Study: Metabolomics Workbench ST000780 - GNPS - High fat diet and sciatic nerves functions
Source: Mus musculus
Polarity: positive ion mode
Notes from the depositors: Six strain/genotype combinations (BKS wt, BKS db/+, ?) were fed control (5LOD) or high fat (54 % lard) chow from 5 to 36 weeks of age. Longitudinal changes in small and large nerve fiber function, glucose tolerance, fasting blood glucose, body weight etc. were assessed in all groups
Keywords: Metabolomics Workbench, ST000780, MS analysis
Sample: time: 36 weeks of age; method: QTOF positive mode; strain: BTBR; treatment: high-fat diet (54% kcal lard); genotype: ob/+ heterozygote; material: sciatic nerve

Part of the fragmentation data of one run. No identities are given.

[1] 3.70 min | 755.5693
m/z 267.2686 ... 8.7; 323.2221 ... 36.8; 341.3031 ... 24.8; 359.3147 ... 12.9; 397.2720 ... 85.2; 415.2697 ... 36.9; 663.5197 ... 40.6; 681.5272 ... 30.6; 681.5477 ... 10.5; 755.5701 ... 100.0.

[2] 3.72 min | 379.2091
m/z 57.0742 ... 5.8; 149.0269 ... 8.2; 268.2738 ... 8.3; 270.2785 ... 8.7; 323.2299 ... 11.0; 342.3089 ... 14.7; 343.3123 ... 20.4; 344.3153 ... 100.0; 361.3223 ... 8.0; 362.3248 ... 66.4.

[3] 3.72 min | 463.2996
m/z 104.9912 ... 12.0; 329.2449 ... 19.4; 342.0241 ... 3.8; 381.2983 ... 100.0; 403.2763 ... 36.5.

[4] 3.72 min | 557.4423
m/z 131.0013 ... 3.7; 223.0484 ... 6.2; 245.1589 ... 10.1; 323.2251 ... 25.3; 341.3069 ... 4.4; 378.2898 ... 100.0; 415.2711 ... 12.7; 557.4422 ... 57.1.

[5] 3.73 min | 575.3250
m/z 217.0179 ... 100.0; 381.2992 ... 9.3; 575.3279 ... 35.4.

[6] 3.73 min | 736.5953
m/z 341.3055 ... 20.7; 342.3093 ... 31.3; 359.3155 ... 34.4; 360.3195 ... 48.1; 361.3217 ... 33.1; 376.3414 ... 20.5; 377.3468 ... 28.3; 378.2896 ... 100.0; 378.3477 ... 20.5; 557.4429 ... 94.4.

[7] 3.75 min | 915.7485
m/z 378.2898 ... 42.3; 557.4434 ... 100.0; 557.9454 ... 3.4; 736.5968 ... 30.6; 915.7509 ... 2.9.

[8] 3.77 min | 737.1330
m/z 245.1600 ... 6.5; 323.2260 ... 10.9; 341.3065 ... 7.1; 342.3075 ... 7.0; 360.3196 ... 8.0; 378.2904 ... 89.7; 378.7911 ... 79.8; 415.2740 ... 8.8; 557.4446 ... 45.4; 557.9457 ... 100.0.

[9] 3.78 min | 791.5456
m/z 323.2257 ... 25.5; 341.2361 ... 3.4; 397.2619 ... 12.7; 415.2747 ... 11.4; 433.2386 ... 9.7; 606.5553 ... 4.4; 663.5217 ... 20.4; 681.5319 ... 22.9; 755.5712 ... 33.6; 791.5445 ... 100.0.

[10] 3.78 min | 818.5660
m/z 323.2255 ... 12.4; 397.2625 ... 4.2; 459.2873 ... 1.6; 460.2574 ... 52.8; 478.2660 ... 1.8; 663.5139 ... 1.2; 681.5261 ... 1.3; 755.5663 ... 3.5; 756.5715 ... 4.0; 818.5634 ... 100.0.

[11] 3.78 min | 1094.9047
m/z 359.3119 ... 2.5; 360.3199 ... 2.5; 376.3446 ... 4.4; 377.3438 ... 3.5; 378.2892 ... 24.9; 557.4428 ... 100.0; 557.9452 ... 10.8; 736.5969 ... 34.1; 737.0965 ... 4.0; 915.7491 ... 8.5.

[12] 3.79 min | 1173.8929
m/z 323.2256 ... 2.2; 457.2838 ... 27.4; 663.5282 ... 2.4; 681.5418 ... 2.3; 755.5712 ... 22.5; 815.5886 ... 100.0; 1173.9031 ... 5.7.

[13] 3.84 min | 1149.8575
m/z 415.2717 ... 2.1; 433.2387 ... 2.5; 663.5207 ... 4.4; 681.5314 ... 4.7; 755.5638 ... 20.1; 791.5441 ... 100.0; 1149.8507 ... 10.9.

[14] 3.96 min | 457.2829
m/z 323.2259 ... 100.0; 324.2498 ... 3.0; 341.2370 ... 11.5; 396.9771 ... 3.5; 397.2584 ... 16.5; 457.2850 ... 76.4.

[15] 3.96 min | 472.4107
m/z 59.0628 ... 43.8; 59.0713 ... 11.2; 100.1286 ... 1.8; 145.9738 ... 1.1; 195.0318 ... 1.3; 206.0000 ... 7.1; 338.2056 ... 26.4; 341.3122 ... 8.3; 455.2464 ... 5.7; 472.4134 ... 100.0.

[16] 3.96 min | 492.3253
m/z 100.1159 ... 50.2; 195.0347 ... 15.1; 251.0422 ... 6.8; 307.1178 ... 15.1; 320.3512 ... 15.4; 363.1670 ... 54.0; 411.0969 ... 17.5; 419.2407 ... 100.0; 475.2679 ... 14.1; 475.2986 ... 59.8.

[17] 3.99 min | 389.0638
m/z 116.9681 ... 29.2; 134.9787 ... 4.3; 152.9891 ... 2.0; 195.0362 ... 100.0; 371.0551 ... 19.0; 389.0665 ... 6.2.

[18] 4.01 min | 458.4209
m/z 100.1131 ... 77.3; 323.2267 ... 29.0; 324.2291 ... 100.0; 341.2376 ... 5.3; 342.2418 ... 12.2; 381.3131 ... 6.8; 398.2635 ... 13.1; 423.3343 ... 5.5; 441.3103 ... 7.3; 458.4190 ... 83.5.

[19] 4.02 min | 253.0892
m/z 59.0631 ... 40.3; 88.9371 ... 2.5; 114.9525 ... 2.4; 116.9685 ... 65.6; 134.9791 ... 5.1; 152.9888 ... 2.0; 195.0364 ... 100.0; 253.0897 ... 10.0.

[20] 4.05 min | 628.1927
m/z 223.0629 ... 20.0; 267.0024 ... 18.3; 281.0530 ... 21.8; 297.0841 ... 8.2; 341.0192 ... 14.5; 355.0697 ... 91.3; 371.1021 ... 100.0; 429.0883 ... 16.9; 445.1217 ... 30.3; 628.1940 ... 59.0.

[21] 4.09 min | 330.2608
m/z 91.0548 ... 82.2; 149.0233 ... 100.0; 165.1253 ... 5.3; 205.0849 ... 37.2; 239.0775 ... 5.2; 277.2167 ... 16.0; 295.2276 ... 23.2; 313.1434 ... 74.2; 313.3282 ... 5.8; 330.2597 ... 9.6.

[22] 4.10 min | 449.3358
m/z 59.0627 ... 100.0; 195.0361 ... 8.9; 255.0004 ... 8.3; 342.2994 ... 2.3; 372.9872 ... 3.3; 381.3044 ... 2.4; 389.2478 ... 6.8; 414.2308 ... 2.0; 414.3366 ... 14.0; 449.3388 ... 94.2.

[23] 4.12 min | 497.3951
m/z 59.0630 ... 29.5; 133.0832 ... 5.6; 283.1744 ... 5.1; 284.1775 ... 6.2; 381.2931 ... 4.5; 381.3085 ... 3.9; 409.4163 ... 4.5; 480.3094 ... 4.9; 480.4916 ... 6.6; 497.3923 ... 100.0.

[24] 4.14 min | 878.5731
m/z 415.1754 ... 8.7; 471.2361 ... 8.7; 527.2993 ... 17.6; 581.2382 ... 12.8; 637.2982 ... 11.5; 675.3508 ... 7.0; 693.3591 ... 18.2; 731.4216 ... 9.0; 749.4230 ... 21.7; 878.5757 ... 100.0.

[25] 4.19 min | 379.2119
m/z 98.9782 ... 21.8; 149.0212 ... 29.1; 149.0356 ... 8.9; 196.9404 ... 10.3; 202.0484 ... 13.8; 214.9563 ... 100.0; 256.9696 ... 31.2; 258.9562 ... 31.4; 279.0956 ... 18.3; 280.0956 ... 71.9.

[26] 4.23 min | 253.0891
m/z 59.0628 ... 41.5; 114.9523 ... 3.0; 116.9683 ... 72.3; 134.9790 ... 6.3; 152.9886 ... 2.4; 195.0362 ... 100.0; 253.0901 ... 9.8.

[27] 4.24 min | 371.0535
m/z 59.0630 ... 25.7; 101.0618 ... 15.6; 111.0467 ... 19.3; 116.9679 ... 44.9; 129.0536 ... 40.1; 147.0642 ... 17.5; 195.0380 ... 75.9; 232.9749 ... 14.7; 268.9427 ... 15.8; 371.0505 ... 100.0.

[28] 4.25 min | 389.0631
m/z 116.9683 ... 36.4; 134.9778 ... 4.4; 152.9884 ... 2.1; 195.0364 ... 100.0; 371.0534 ... 19.3; 371.3090 ... 2.2; 389.0602 ... 3.4.

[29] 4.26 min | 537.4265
m/z 59.0629 ... 26.8; 261.1065 ... 4.4; 282.0517 ... 3.8; 417.1531 ... 2.8; 537.4229 ... 100.0.

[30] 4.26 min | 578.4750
m/z 89.0595 ... 5.0; 165.0873 ... 5.7; 335.2821 ... 4.8; 349.2701 ... 6.6; 391.3282 ... 5.2; 419.3486 ... 27.0; 479.3713 ... 100.0; 509.2180 ... 6.0; 520.3436 ... 14.1; 578.4752 ... 27.7.

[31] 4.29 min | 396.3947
m/z 59.0632 ... 52.4; 101.0593 ... 14.3; 113.1311 ... 8.6; 149.0225 ... 100.0; 249.0734 ... 15.0; 261.1467 ... 29.0; 309.0499 ... 13.6; 361.2000 ... 10.1; 379.2063 ... 39.6; 396.3921 ... 39.1.

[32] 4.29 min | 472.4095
m/z 59.0627 ... 61.8; 59.0727 ... 17.7; 100.1125 ... 2.4; 100.1171 ... 13.8; 338.2646 ... 11.6; 352.2632 ... 36.9; 356.2616 ... 8.9; 370.2741 ... 12.1; 412.2791 ... 9.6; 472.4045 ... 100.0.

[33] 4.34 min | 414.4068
m/z 59.0633 ... 100.0; 88.0747 ... 16.4; 100.1117 ... 35.1; 232.9811 ... 21.4; 250.9863 ... 22.2; 261.2628 ... 22.7; 293.0102 ... 24.0; 294.0036 ... 45.1; 294.0233 ... 12.0; 302.1408 ... 18.3.

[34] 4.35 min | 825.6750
m/z 117.0922 ... 4.3; 175.1330 ... 9.1; 233.1756 ... 5.7; 291.2162 ... 4.2; 541.3908 ... 100.0; 808.3848 ... 3.8; 808.6095 ... 3.8; 808.6441 ... 17.9; 808.6638 ... 7.0; 825.6741 ... 46.5.

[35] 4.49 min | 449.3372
m/z 59.0626 ... 100.0; 116.9677 ... 4.1; 195.0356 ... 12.5; 255.0051 ... 8.1; 301.0025 ... 4.6; 360.9908 ... 4.1; 368.3375 ... 4.1; 414.3687 ... 4.1; 431.3453 ... 4.4; 432.3073 ... 7.8.

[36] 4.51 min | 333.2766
m/z 139.1267 ... 9.6; 150.0584 ... 11.2; 159.1130 ... 10.3; 161.1318 ... 15.5; 194.9097 ... 8.5; 195.0406 ... 21.4; 212.9177 ... 20.8; 237.0844 ... 40.8; 275.1938 ... 10.2; 333.2772 ... 100.0.

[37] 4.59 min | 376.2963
m/z 57.0737 ... 5.4; 123.1178 ... 6.9; 267.2683 ... 19.3; 267.2781 ... 9.5; 285.2782 ... 11.0; 341.2720 ... 10.3; 341.3054 ... 100.0; 359.3169 ... 56.6; 374.2675 ... 6.6; 376.2924 ... 92.7.

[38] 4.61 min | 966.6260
m/z 259.1722 ... 35.5; 293.1781 ... 3.4; 360.3250 ... 10.3; 583.3608 ... 4.2; 803.4749 ... 2.8; 859.5394 ... 13.2; 875.5244 ... 3.7; 915.6265 ... 6.3; 931.5821 ... 4.1; 966.6301 ... 100.0.

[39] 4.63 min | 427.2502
m/z 88.0766 ... 1.2; 164.9861 ... 10.4; 179.0006 ... 24.2; 180.9810 ... 4.8; 194.9975 ... 4.8; 247.0626 ... 8.4; 261.0757 ... 6.1; 263.0607 ... 1.4; 329.1411 ... 3.2; 427.2494 ... 100.0.

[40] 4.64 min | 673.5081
m/z 184.0743 ... 100.0; 335.1376 ... 4.9; 335.2166 ... 9.8; 336.2151 ... 7.3; 338.3448 ... 7.4; 519.9999 ... 4.6; 548.0226 ... 4.7; 560.0797 ... 7.9; 569.2519 ... 6.4; 590.0976 ... 3.2.

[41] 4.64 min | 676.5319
m/z 303.3054 ... 6.2; 304.3086 ... 5.7; 321.3155 ... 12.4; 322.3189 ... 11.6; 338.3416 ... 100.0; 339.3455 ... 94.6.

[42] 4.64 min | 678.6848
m/z 305.3142 ... 7.6; 321.3174 ... 6.5; 322.3189 ... 12.1; 323.3188 ... 11.9; 338.3405 ... 36.8; 339.3445 ... 98.3; 340.3480 ... 100.0; 341.0947 ... 14.8; 341.3505 ... 32.1; 678.6825 ... 83.9.

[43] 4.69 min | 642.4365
m/z 119.0858 ... 22.3; 357.2611 ... 2.4; 385.2940 ... 4.7; 487.3430 ... 2.1; 491.3371 ... 3.6; 505.3522 ... 8.8; 625.4066 ... 100.0; 642.4355 ... 42.4.

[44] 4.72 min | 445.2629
m/z 59.0659 ... 11.8; 164.9824 ... 9.3; 179.0038 ... 15.0; 247.0615 ... 9.3; 261.0826 ... 5.9; 345.1772 ... 6.7; 427.2528 ... 100.0; 427.2748 ... 3.7; 428.3225 ... 7.5; 445.2635 ... 20.6.

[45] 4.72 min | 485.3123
m/z 351.2578 ... 100.0; 369.2736 ... 14.3; 425.2942 ... 18.8; 485.3133 ... 88.5.

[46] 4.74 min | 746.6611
m/z 184.0740 ... 2.1; 360.3217 ... 41.8; 409.3270 ... 100.0; 746.6594 ... 16.1.

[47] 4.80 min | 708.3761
m/z 88.0769 ... 11.0; 509.1865 ... 1.6; 565.2467 ... 1.4; 621.3083 ... 14.7; 706.1097 ... 0.6; 708.3762 ... 100.0.

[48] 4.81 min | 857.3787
m/z 116.9675 ... 2.3; 195.0352 ... 21.0; 237.0831 ... 100.0; 671.5044 ... 3.8; 672.5056 ... 23.3; 857.3776 ... 47.8.

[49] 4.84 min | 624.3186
m/z 225.0588 ... 2.6; 336.1857 ... 2.5; 337.1898 ... 3.1; 455.1270 ... 4.2; 456.1305 ... 3.3; 511.1917 ... 12.1; 512.1914 ... 13.7; 567.2495 ... 4.0; 568.2561 ... 15.3; 624.3187 ... 100.0.

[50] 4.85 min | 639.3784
m/z 279.1153 ... 7.8; 335.1775 ... 8.1; 336.1814 ... 10.2; 453.1221 ... 8.9; 454.1258 ... 12.7; 509.1843 ... 20.8; 510.1870 ... 36.0; 565.2468 ... 9.7; 566.2489 ... 40.9; 622.3097 ... 100.0.

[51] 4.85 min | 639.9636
m/z 223.0514 ... 7.0; 336.1819 ... 5.9; 454.1263 ... 11.2; 509.1831 ... 12.0; 510.1875 ... 36.3; 511.1905 ... 17.2; 566.2489 ... 24.8; 567.2523 ... 14.5; 622.3110 ... 100.0; 623.3152 ... 86.5.

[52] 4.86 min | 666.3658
m/z 335.1787 ... 2.3; 433.1565 ... 2.6; 453.1244 ... 2.3; 509.1838 ... 11.7; 565.2485 ... 8.6; 621.3092 ... 92.2; 666.3654 ... 100.0.

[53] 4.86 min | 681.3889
m/z 59.0628 ... 8.1; 223.0522 ... 3.2; 271.2059 ... 2.6; 279.1136 ... 3.9; 335.1771 ... 4.8; 453.1214 ... 6.2; 509.1850 ... 25.8; 565.2463 ... 19.7; 621.3088 ... 100.0; 622.3155 ... 6.3.

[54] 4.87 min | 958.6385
m/z 335.1796 ... 2.2; 338.3415 ... 3.6; 509.1800 ... 8.9; 565.2443 ... 11.2; 621.3087 ... 100.0; 958.6360 ... 45.6.

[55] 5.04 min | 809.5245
m/z 184.0747 ... 8.6; 337.2761 ... 5.2; 549.4855 ... 57.8; 623.5104 ... 13.3; 624.5032 ... 100.0; 709.5733 ... 5.2; 711.6023 ... 7.9; 750.5836 ... 5.2; 792.5632 ... 6.1; 809.5161 ... 94.7.

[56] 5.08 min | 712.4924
m/z 88.0791 ... 4.0; 195.0351 ... 3.3; 365.2298 ... 14.3; 523.4745 ... 28.7; 537.3243 ... 3.3; 537.3353 ... 2.3; 537.3457 ... 2.9; 553.3217 ... 2.3; 553.3371 ... 5.8; 712.4851 ... 100.0.

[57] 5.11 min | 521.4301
m/z 59.0635 ... 38.9; 88.0765 ... 6.5; 195.0361 ... 35.2; 417.1440 ... 3.8; 417.1562 ... 7.7; 433.4217 ... 1.3; 521.4258 ... 100.0.

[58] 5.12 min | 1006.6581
m/z 599.3235 ... 3.6; 635.2435 ... 4.3; 653.2592 ... 10.9; 709.3198 ... 11.7; 747.3765 ... 5.4; 765.3831 ... 15.1; 803.4305 ... 3.5; 821.4448 ... 9.0; 944.4677 ... 10.9; 1006.6635 ... 100.0.

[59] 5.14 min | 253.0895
m/z 59.0630 ... 48.6; 88.9371 ... 3.5; 114.9519 ... 3.2; 116.9683 ... 79.4; 134.9776 ... 5.7; 152.9864 ... 2.5; 195.0357 ... 100.0; 253.0880 ... 8.7.

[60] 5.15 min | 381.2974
m/z 116.9680 ... 2.0; 119.0884 ... 2.1; 133.1010 ... 10.0; 147.1208 ... 2.5; 161.1374 ... 3.5; 245.2255 ... 92.2; 260.9633 ... 3.2; 381.3022 ... 100.0.

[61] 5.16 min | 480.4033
m/z 139.0757 ... 6.0; 174.1487 ... 11.1; 281.0585 ... 7.2; 307.2994 ... 8.3; 339.2910 ... 12.6; 417.3879 ... 9.1; 439.3478 ... 11.9; 445.3638 ... 77.9; 463.3715 ... 10.6; 480.3989 ... 100.0.

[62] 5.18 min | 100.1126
m/z 53.0407 ... 3.2; 55.0573 ... 100.0; 83.0876 ... 73.4; 100.1145 ... 52.9.

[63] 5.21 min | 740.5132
m/z 119.0872 ... 2.1; 385.2846 ... 5.3; 501.3673 ... 2.4; 519.3598 ... 6.8; 546.2229 ... 1.8; 557.4827 ... 5.3; 597.4852 ... 20.6; 653.4211 ... 2.6; 681.4573 ... 3.8; 740.5171 ... 100.0.

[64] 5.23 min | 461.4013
m/z 130.0544 ... 4.0; 131.0844 ... 9.1; 135.0796 ... 4.6; 177.0908 ... 13.0; 195.0363 ... 13.8; 291.2420 ... 6.0; 359.2926 ... 12.5; 419.3484 ... 11.7; 429.3713 ... 44.5; 461.3983 ... 100.0.

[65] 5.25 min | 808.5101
m/z 313.2750 ... 3.1; 623.4989 ... 100.0; 808.5081 ... 65.6.

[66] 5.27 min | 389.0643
m/z 116.9678 ... 29.6; 134.9784 ... 4.1; 195.0356 ... 100.0; 371.0530 ... 16.5; 389.0651 ... 5.6.

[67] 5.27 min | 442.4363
m/z 59.0627 ... 100.0; 155.0075 ... 9.2; 384.3016 ... 6.2; 384.3174 ... 8.3; 407.2437 ... 6.4; 407.2590 ... 9.6; 442.4348 ... 82.1.

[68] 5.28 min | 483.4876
m/z 83.0895 ... 7.8; 100.1145 ... 100.0; 133.0889 ... 4.9; 195.0353 ... 4.0; 283.1830 ... 31.2; 384.3699 ... 8.4; 384.3831 ... 43.2; 384.4017 ... 8.4; 466.3803 ... 18.5; 483.4878 ... 69.0.

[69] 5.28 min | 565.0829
m/z 116.9677 ... 3.5; 195.0359 ... 27.3; 268.9478 ... 3.3; 310.9950 ... 3.6; 311.0120 ... 2.3; 329.0044 ... 10.8; 353.0428 ... 4.3; 371.0512 ... 100.0; 565.0781 ... 7.2.

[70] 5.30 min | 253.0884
m/z 59.0633 ... 45.1; 88.9370 ... 2.4; 114.9518 ... 3.7; 116.9686 ... 74.0; 134.9785 ... 6.0; 152.9901 ... 3.4; 195.0373 ... 100.0; 253.0913 ... 8.6.

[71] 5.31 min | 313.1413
m/z 59.0628 ... 16.8; 91.0557 ... 85.9; 118.0898 ... 8.3; 119.0909 ... 20.0; 149.0233 ... 100.0; 183.1358 ... 8.3; 205.0837 ... 16.4; 205.0944 ... 6.6; 239.0718 ... 16.5; 313.1447 ... 24.3.

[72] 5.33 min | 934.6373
m/z 471.2383 ... 12.1; 527.3007 ... 20.8; 581.2382 ... 12.5; 637.3006 ... 17.2; 675.3521 ... 11.2; 693.3631 ... 24.0; 731.4141 ... 16.9; 749.4254 ... 36.1; 805.4866 ... 12.2; 934.6371 ... 100.0.

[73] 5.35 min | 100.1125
m/z 53.0420 ... 2.1; 55.0575 ... 100.0; 83.0875 ... 79.2; 100.1151 ... 50.2.

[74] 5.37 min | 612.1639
m/z 207.0314 ... 13.2; 223.0629 ... 32.8; 267.0024 ... 10.6; 281.0523 ... 100.0; 297.0837 ... 63.6; 299.0621 ... 18.9; 355.0718 ... 86.0; 487.0508 ... 8.6; 595.1376 ... 23.9; 612.1634 ... 39.9.

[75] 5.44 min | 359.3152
m/z 104.1017 ... 2.9; 239.0020 ... 11.9; 258.2703 ... 3.4; 298.9514 ... 2.4; 341.0800 ... 3.9; 341.3023 ... 19.5; 342.0960 ... 24.8; 342.3648 ... 100.0.

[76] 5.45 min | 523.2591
m/z 107.0492 ... 8.1; 131.0532 ... 1.1; 159.0309 ... 5.1; 159.0800 ... 36.9; 195.0374 ... 9.8; 215.0878 ... 17.6; 253.1260 ... 9.6; 523.2599 ... 100.0.

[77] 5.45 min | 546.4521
m/z 83.0909 ... 3.5; 100.1135 ... 44.6; 195.0368 ... 24.3; 388.3422 ... 10.0; 427.0105 ... 2.6; 447.3722 ... 5.4; 449.3934 ... 4.1; 487.0344 ... 8.4; 529.3528 ... 2.9; 546.4481 ... 100.0.

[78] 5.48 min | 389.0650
m/z 116.9687 ... 29.6; 134.9788 ... 3.4; 195.0363 ... 100.0; 371.0541 ... 20.5; 389.0645 ... 6.2.

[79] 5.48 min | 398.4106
m/z 59.0632 ... 100.0; 100.1122 ... 2.7; 340.3568 ... 13.5; 398.4116 ... 36.7.

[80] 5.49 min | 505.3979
m/z 59.0626 ... 43.4; 59.0756 ... 5.9; 116.9690 ... 2.7; 167.0650 ... 1.1; 195.0290 ... 8.2; 195.0443 ... 2.4; 487.3640 ... 1.9; 505.3973 ... 100.0.

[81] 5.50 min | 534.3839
m/z 88.0760 ... 4.8; 116.9680 ... 11.1; 134.9790 ... 2.5; 152.9848 ... 2.5; 195.0358 ... 100.0; 439.1204 ... 3.3.

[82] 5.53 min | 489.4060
m/z 59.0631 ... 26.7; 116.9661 ... 1.3; 195.0263 ... 3.1; 195.0372 ... 9.2; 237.0850 ... 9.1; 295.1335 ... 2.1; 342.3031 ... 0.8; 411.1877 ... 3.3; 431.3668 ... 11.8; 489.4033 ... 100.0.

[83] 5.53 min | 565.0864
m/z 116.9681 ... 2.7; 195.0361 ... 22.9; 268.9508 ... 3.3; 310.9994 ... 4.2; 329.0065 ... 10.9; 353.0463 ... 2.2; 371.0530 ... 100.0; 565.0826 ... 9.8.

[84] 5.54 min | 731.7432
m/z 184.0736 ... 62.6; 265.2694 ... 14.0; 366.3738 ... 100.0; 551.5423 ... 9.9; 655.5334 ... 20.3; 673.5502 ... 18.7; 713.5839 ... 14.6; 713.6057 ... 23.6; 722.9526 ... 14.5; 731.7423 ... 56.7.

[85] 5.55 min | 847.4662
m/z 195.0365 ... 20.6; 401.1927 ... 8.3; 551.5125 ... 2.1; 662.6110 ... 4.9; 750.5807 ... 100.0; 767.5751 ... 3.6; 789.6155 ... 2.0; 830.5445 ... 11.7.

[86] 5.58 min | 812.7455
m/z 184.0730 ... 5.1; 264.2687 ... 4.1; 429.3723 ... 41.8; 552.5047 ... 10.9; 625.5167 ... 5.0; 627.5311 ... 100.0; 712.5987 ... 21.0; 714.6023 ... 11.1; 730.6131 ... 4.7; 754.5385 ... 5.2.

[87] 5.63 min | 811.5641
m/z 184.0726 ... 8.0; 265.2702 ... 7.1; 549.5420 ... 6.8; 551.5005 ... 9.0; 625.5222 ... 12.7; 626.5185 ... 100.0; 711.5948 ... 29.4; 713.5925 ... 21.4; 729.6068 ... 7.7; 731.6049 ... 6.1.

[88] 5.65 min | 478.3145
m/z 83.0871 ... 1.3; 88.0781 ... 15.5; 100.1138 ... 40.1; 297.0777 ... 5.0; 313.2695 ... 10.3; 314.9842 ... 7.8; 314.9992 ... 7.8; 371.0949 ... 11.3; 478.3167 ... 100.0.

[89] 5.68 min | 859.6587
m/z 184.0737 ... 12.6; 283.0201 ... 39.9; 577.5214 ... 36.6; 599.4877 ... 5.1; 599.5178 ... 3.7; 599.5430 ... 1.9; 625.5190 ... 3.0; 674.5286 ... 3.2; 856.7822 ... 2.2; 859.6587 ... 100.0.

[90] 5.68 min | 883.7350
m/z 184.0703 ... 11.1; 437.3613 ... 32.5; 469.3288 ... 88.7; 469.3627 ... 100.0; 605.5571 ... 5.5; 689.5635 ... 82.3; 698.5009 ... 9.3; 698.5320 ... 8.1; 824.5710 ... 4.8; 883.7354 ... 11.4.

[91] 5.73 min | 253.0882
m/z 59.0637 ... 41.5; 88.9376 ... 2.3; 114.9514 ... 2.4; 116.9686 ... 68.0; 134.9795 ... 6.0; 152.9877 ... 2.0; 195.0375 ... 100.0; 253.0910 ... 10.4.

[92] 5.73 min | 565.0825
m/z 116.9697 ... 2.1; 195.0366 ... 24.0; 268.9418 ... 2.1; 268.9557 ... 2.2; 295.0046 ... 2.2; 310.9956 ... 4.7; 329.0095 ... 10.3; 371.0519 ... 100.0; 565.0818 ... 11.9.

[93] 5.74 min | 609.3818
m/z 59.0630 ... 13.9; 60.0844 ... 0.8; 104.1081 ... 1.8; 184.0728 ... 10.1; 185.0747 ... 1.8; 195.0378 ... 2.3; 415.2087 ... 1.8; 426.4073 ... 1.0; 591.4564 ... 7.9; 609.3762 ... 100.0.

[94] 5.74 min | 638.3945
m/z 271.2109 ... 4.5; 279.1151 ... 4.4; 335.1777 ... 4.1; 354.1916 ... 3.8; 453.1181 ... 5.3; 509.1852 ... 24.5; 523.4694 ... 8.2; 565.2465 ... 17.5; 621.3080 ... 100.0; 638.3984 ... 8.4.

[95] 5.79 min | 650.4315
m/z 100.1139 ... 18.1; 259.1739 ... 1.1; 277.1849 ... 3.6; 351.2210 ... 26.1; 439.1906 ... 1.5; 551.3091 ... 5.0; 615.5032 ... 7.1; 633.4483 ... 2.7; 633.4730 ... 40.5; 650.4398 ... 100.0.

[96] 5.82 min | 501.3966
m/z 59.0625 ... 2.1; 117.0364 ... 18.9; 199.1182 ... 5.3; 217.1250 ... 2.8; 340.2292 ... 2.9; 341.3043 ... 31.3; 409.3526 ... 9.7; 427.3665 ... 3.1; 483.3848 ... 100.0; 501.3925 ... 15.2.

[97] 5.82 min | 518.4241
m/z 117.0367 ... 19.8; 199.1142 ... 3.8; 217.1265 ... 2.6; 341.3037 ... 37.3; 409.3523 ... 10.2; 427.3573 ... 3.5; 483.3858 ... 100.0; 501.3965 ... 25.7; 518.4200 ... 4.4.

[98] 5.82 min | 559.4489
m/z 59.0623 ... 81.5; 559.4526 ... 100.0.

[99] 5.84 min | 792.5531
m/z 184.0738 ... 5.7; 195.0370 ... 13.6; 603.5306 ... 18.3; 605.5422 ... 14.9; 606.5439 ... 9.9; 607.5466 ... 29.8; 649.5168 ... 67.3; 734.5588 ... 6.8; 775.5280 ... 8.4; 792.5483 ... 100.0.

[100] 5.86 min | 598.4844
m/z 76.0217 ... 7.5; 122.0263 ... 22.9; 239.2338 ... 5.0; 314.2520 ... 11.0; 314.2716 ... 3.3; 342.2451 ... 65.8; 359.1385 ... 3.4; 360.2572 ... 60.8; 598.4836 ... 100.0.

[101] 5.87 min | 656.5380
m/z 59.0627 ... 17.3; 195.0346 ... 3.6; 281.0144 ... 4.6; 309.0450 ... 11.9; 337.0728 ... 3.2; 581.4768 ... 3.9; 591.3787 ... 9.4; 621.4247 ... 4.7; 639.4620 ... 3.7; 656.5447 ... 100.0.

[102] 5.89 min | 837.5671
m/z 651.5334 ... 10.9; 652.5380 ... 100.0; 696.5113 ... 3.5.

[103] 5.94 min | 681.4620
m/z 119.0857 ... 100.0; 195.0375 ... 20.9; 267.2675 ... 11.6; 413.3265 ... 18.1; 547.3901 ... 8.0; 547.4094 ... 9.2; 621.0509 ... 7.9; 621.3019 ... 20.6; 621.3184 ... 7.9; 623.4814 ... 23.0.

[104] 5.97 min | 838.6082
m/z 184.0732 ... 2.0; 652.5358 ... 2.2; 653.5484 ... 100.0; 697.5175 ... 10.5; 780.5499 ... 14.7.

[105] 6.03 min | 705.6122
m/z 125.0002 ... 3.4; 184.0739 ... 100.0; 185.0766 ... 38.1; 186.0780 ... 16.9; 687.5690 ... 4.9; 703.3204 ... 2.5.

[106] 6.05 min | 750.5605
m/z 183.0394 ... 0.5; 184.0733 ... 11.6; 564.5465 ... 0.7; 565.5323 ... 5.2; 577.5141 ... 1.1; 602.5250 ... 0.8; 609.4853 ... 20.3; 624.4998 ... 4.1; 692.5283 ... 1.6; 750.5562 ... 100.0.

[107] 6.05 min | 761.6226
m/z 184.0737 ... 51.8; 185.0773 ... 3.8; 703.5744 ... 100.0.

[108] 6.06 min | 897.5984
m/z 184.0734 ... 17.1; 703.5723 ... 100.0.

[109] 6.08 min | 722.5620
m/z 184.0734 ... 46.4; 185.0766 ... 5.9; 335.2584 ... 22.6; 337.2734 ... 72.3; 386.2449 ... 39.5; 388.2644 ... 10.9; 502.4949 ... 10.3; 520.5079 ... 13.6; 581.4946 ... 100.0; 682.4460 ... 6.4.

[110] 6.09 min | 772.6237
m/z 265.2528 ... 2.3; 336.2888 ... 17.8; 339.2893 ... 100.0; 419.2573 ... 2.4; 434.2652 ... 6.8; 506.2869 ... 4.5; 574.5530 ... 2.2; 587.5367 ... 11.2; 754.5360 ... 2.5; 754.6154 ... 5.8.

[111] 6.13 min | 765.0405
m/z 184.0755 ... 4.1; 337.2743 ... 10.5; 579.5256 ... 4.0; 623.5020 ... 100.0; 624.5070 ... 36.3; 706.5366 ... 15.0; 765.0340 ... 2.3.

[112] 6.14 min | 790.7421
m/z 184.0738 ... 4.5; 369.3521 ... 100.0; 386.3795 ... 2.4; 404.3895 ... 35.9; 591.5325 ... 3.1; 603.5339 ... 6.2; 604.5366 ... 8.9; 605.5443 ... 68.0; 649.5161 ... 9.6.

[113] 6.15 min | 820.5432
m/z 184.0746 ... 21.9; 338.3113 ... 18.9; 339.2877 ... 10.5; 385.2739 ... 100.0; 603.5366 ... 36.5; 677.5563 ... 56.9; 738.6229 ... 22.3; 740.6306 ... 62.4; 802.5405 ... 9.0; 803.5605 ... 12.2.

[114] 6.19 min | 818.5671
m/z 184.0741 ... 18.4; 264.2680 ... 2.0; 558.5667 ... 1.3; 576.5720 ... 1.2; 629.5482 ... 7.3; 633.5740 ... 4.2; 738.6238 ... 18.9; 760.5765 ... 7.8; 801.5908 ... 1.3; 818.5651 ... 100.0.

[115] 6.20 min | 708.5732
m/z 124.9996 ... 3.0; 184.0738 ... 100.0; 185.0765 ... 33.5; 186.0780 ... 16.2; 706.2748 ... 3.2.

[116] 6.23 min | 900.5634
m/z 184.0729 ... 14.5; 706.5354 ... 100.0; 900.5621 ... 30.3.

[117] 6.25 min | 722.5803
m/z 361.2747 ... 2.5; 577.5165 ... 10.2; 578.5209 ... 16.0; 579.5240 ... 100.0; 705.5308 ... 7.1.

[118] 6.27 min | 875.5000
m/z 116.9694 ... 3.8; 184.0737 ... 3.4; 195.0361 ... 66.4; 576.4988 ... 3.1; 603.5182 ... 3.1; 690.6464 ... 38.9; 707.5385 ... 5.0; 815.5272 ... 4.5; 841.5919 ... 5.9; 875.4980 ... 100.0.
